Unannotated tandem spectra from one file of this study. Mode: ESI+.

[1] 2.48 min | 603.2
**dominant** 215.1
**intermediate** 603.2
**minor** 289.1, 105.0, 123.0, 411.1, 145.0

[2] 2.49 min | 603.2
**dominant** 215.1
**intermediate** 105.0, 123.0
**minor** 81.0, 109.0, 97.0, 249.1, 145.0

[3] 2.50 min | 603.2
**dominant** 105.0
**intermediate** 123.0, 95.0, 81.0, 53.0
**minor** 97.0, 67.1, 69.0, 79.1

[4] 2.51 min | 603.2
**dominant** 215.1
**intermediate** 105.0, 123.0
**minor** 81.0, 109.0, 127.0, 97.0

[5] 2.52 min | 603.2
**dominant** 215.1
**intermediate** 603.2
**minor** 289.1, 105.0, 411.1, 123.0, 214.8, 249.1

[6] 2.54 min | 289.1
**dominant** 289.1
**intermediate** 220.0, 119.8, 163.8, 220.1, 281.2, 86.4, 61.6

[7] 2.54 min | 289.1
**dominant** 220.1, 194.2

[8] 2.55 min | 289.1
**dominant** 289.1
**minor** 217.4, 289.1, 139.6, 183.0, 155.1, 100.7, 289.1, 50.8, 52.8

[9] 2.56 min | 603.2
**dominant** 215.1
**intermediate** 105.0, 123.0
**minor** 220.1, 164.7, 132.8, 120.3, 77.4, 98.2

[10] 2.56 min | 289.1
**dominant** 289.1
**intermediate** 220.1, 90.0, 107.1, 186.1, 89.3, 61.1, 110.9

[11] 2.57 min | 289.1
**dominant** 134.1, 220.1, 89.8, 75.6, 120.8, 89.8, 221.3, 69.1

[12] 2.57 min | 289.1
**dominant** 289.1
**minor** 217.4, 99.0, 158.4, 189.0, 268.9, 263.2, 133.8, 53.3

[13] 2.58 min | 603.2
**dominant** 105.0
**intermediate** 123.0, 81.0, 584.4, 291.2
**minor** 61.0, 137.2, 53.0, 150.4

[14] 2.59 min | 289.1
**dominant** 289.1
**intermediate** 217.4
**minor** 71.2, 57.2, 255.9, 64.0

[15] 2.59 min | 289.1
**dominant** 197.8, 220.1, 128.8, 60.9, 101.8, 140.8, 56.2, 122.1, 115.4

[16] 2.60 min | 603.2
**dominant** 215.1
**intermediate** 214.8, 603.2
**minor** 105.0, 289.1

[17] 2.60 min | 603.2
**dominant** 105.0
**intermediate** 123.0, 183.3, 66.0, 220.1, 79.5, 59.1, 145.1

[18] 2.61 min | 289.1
**dominant** 289.1
**intermediate** 217.4
**minor** 211.0, 273.3, 233.1, 217.7, 252.1, 70.4

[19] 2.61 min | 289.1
**dominant** 289.1
**intermediate** 220.1, 107.0, 260.8, 140.6, 145.9, 82.4, 72.8, 76.0

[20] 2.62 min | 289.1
**dominant** 54.7, 257.8, 141.7, 165.8, 65.5, 89.1, 50.3, 96.6, 93.3

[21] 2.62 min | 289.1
**dominant** 289.1
**intermediate** 217.4
**minor** 202.3, 51.8, 52.3, 172.1, 109.3, 126.9

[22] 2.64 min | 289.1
**dominant** 220.1, 220.1, 232.9, 146.0, 53.5, 206.3, 102.5, 51.1, 137.4

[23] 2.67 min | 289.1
**dominant** 220.1, 70.7, 136.4, 154.2, 85.2, 101.7, 73.6, 51.5

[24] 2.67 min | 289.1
**dominant** 289.1
**intermediate** 217.4
**minor** 199.0, 183.4, 64.9, 170.0, 63.4, 181.1

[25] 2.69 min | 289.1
**dominant** 289.1
**intermediate** 217.4
**minor** 110.6, 90.8, 163.1, 157.9, 52.8, 54.6, 145.5

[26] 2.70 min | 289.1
**dominant** 289.1
**intermediate** 220.1, 190.8, 94.7, 164.9, 71.3, 119.4

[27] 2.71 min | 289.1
**dominant** 220.1, 86.4, 85.0, 202.9, 123.5, 68.7, 264.3, 66.0, 72.3, 62.2

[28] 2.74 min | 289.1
**dominant** 220.1, 85.2, 201.7, 151.7, 120.4, 79.1, 152.6, 50.9, 58.4, 145.3, 88.7, 55.7

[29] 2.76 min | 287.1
**dominant** 163.1, 217.4, 217.4
**intermediate** 271.9, 66.5, 66.9, 114.6, 53.1, 92.9, 53.1

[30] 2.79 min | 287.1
**dominant** 217.4
**intermediate** 163.1, 194.9, 82.8, 196.9, 52.2, 132.5
